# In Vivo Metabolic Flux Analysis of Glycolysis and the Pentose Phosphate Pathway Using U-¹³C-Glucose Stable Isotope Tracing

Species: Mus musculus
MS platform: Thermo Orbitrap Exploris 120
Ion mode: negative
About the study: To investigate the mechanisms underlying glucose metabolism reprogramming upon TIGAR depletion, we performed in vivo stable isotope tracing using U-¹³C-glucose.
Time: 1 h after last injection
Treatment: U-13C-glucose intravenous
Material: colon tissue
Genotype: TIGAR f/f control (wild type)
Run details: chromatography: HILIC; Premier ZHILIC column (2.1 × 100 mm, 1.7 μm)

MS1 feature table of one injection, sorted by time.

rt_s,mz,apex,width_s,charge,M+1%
274,557.0661,1.6e5,3,-,-
274,201.0710,1.2e6,3,1,18
274,185.0762,3.5e5,2,-,-
274,88.0404,3.4e5,7,-,-
274,73.0295,6.9e5,4,-,-
274,152.9958,4.5e5,2,-,-
274,390.1018,2.2e5,3,-,-
274,197.1547,1.9e5,6,-,-
274,483.9996,1.7e5,3,-,-
274,201.0255,4.9e5,17,-,-
274,72.9931,3.9e5,4,-,-
274,270.1347,1.8e5,31,-,-
275,163.0248,3.5e5,2,-,-
276,165.0405,1.2e6,1,-,-
276,112.0517,6.4e5,5,-,-
276,134.0473,2.8e5,12,-,-
276,145.0143,1.9e5,11,-,-
276,134.8946,2.0e5,1,-,-
276,146.9660,4.8e5,1,-,-
277,146.9660,4.9e5,2,-,-
278,134.8947,4.9e5,5,-,-
278,272.8832,3.2e5,4,-,-
278,183.9863,2.1e5,11,-,-
279,234.9836,1.6e5,9,-,-
279,134.8949,4.3e5,3,-,-
279,146.9661,3.6e5,2,-,-
279,75.0088,2.9e5,2,-,-
280,75.0088,4.0e5,1,-,-
280,175.0248,2.2e5,3,-,-
280,85.0295,6.3e5,2,-,-
280,264.1089,2.0e5,3,1,16
281,88.0404,2.1e5,4,-,-
281,215.0328,1.4e6,3,1,7
281,161.0455,8.2e5,2,1,8
281,111.0088,7.2e5,3,-,-
281,278.9814,4.3e5,3,-,-
281,75.0088,4.3e5,2,-,-
281,178.0721,1.7e5,3,-,-
281,158.9391,2.7e5,4,-,-
282,141.0170,1.6e6,2,-,-
282,195.0510,4.7e5,2,-,-
282,83.0138,3.9e5,2,-,-
282,146.9660,4.1e5,1,-,-
282,143.9915,2.5e5,11,-,-
283,101.0244,5.6e5,4,-,-
283,174.0884,2.0e5,1,-,-
283,85.0043,3.2e5,4,-,-
283,158.9391,2.0e5,1,-,-
284,131.0826,4.8e5,1,-,-
284,146.9660,4.3e5,2,-,-
284,172.9579,3.2e5,7,-,-
284,112.0517,5.2e5,1,-,-
285,129.0194,1.1e6,2,-,-
285,174.0884,4.5e5,2,1,20
285,256.0915,2.2e5,3,1,22
285,542.0696,1.7e5,3,1,19
285,131.0826,6.5e5,2,1,9
286,115.0037,3.8e5,2,-,-
286,175.0248,2.4e5,10,-,-
286,101.0244,4.0e5,5,-,-
286,71.0139,3.7e5,12,-,-
286,758.0685,3.6e5,4,1,29
286,337.0777,2.5e5,2,-,-
287,692.0392,6.4e5,4,1,29
287,616.0438,4.0e5,3,-,-
287,158.9391,3.8e5,6,-,-
287,902.5872,2.6e5,2,2,74
287,652.0207,2.0e5,4,-,-
287,100.9336,1.9e5,2,-,-
287,304.9790,1.7e5,3,-,-
287,111.0088,1.2e6,2,1,8
287,129.0194,1.1e6,1,-,-
287,228.9446,9.4e5,2,1,7
287,577.0968,8.9e5,2,1,16
287,89.0244,8.7e5,2,-,-
287,195.9058,6.7e5,6,-,-
287,602.0488,4.4e5,3,2,48
287,632.0179,3.2e5,4,1,25
287,173.0091,2.2e5,6,-,-
287,406.0019,2.1e5,2,-,-
287,88.0404,2.1e5,6,-,-
287,650.0575,1.8e5,2,-,-
287,676.0652,9.1e5,4,1,25
287,202.0788,7.4e5,3,1,15
287,112.0517,6.5e5,12,-,-
287,246.9918,4.6e5,2,1,12
287,672.0053,4.1e5,2,1,29
287,594.5634,3.0e5,3,1,34
287,192.9114,2.4e5,6,-,-
287,216.8538,2.1e5,2,-,-
287,89.0244,8.5e5,5,-,-
287,298.0238,7.3e5,4,-,-
287,203.0866,4.5e5,3,-,-
287,910.5743,3.2e5,2,2,59
287,201.0710,2.6e5,3,1,20
287,236.9528,2.6e5,8,-,-
287,657.0580,1.8e5,4,-,-
287,286.0602,1.6e5,2,-,-
288,136.8917,9.1e5,3,-,-
288,348.0870,6.2e5,1,1,20
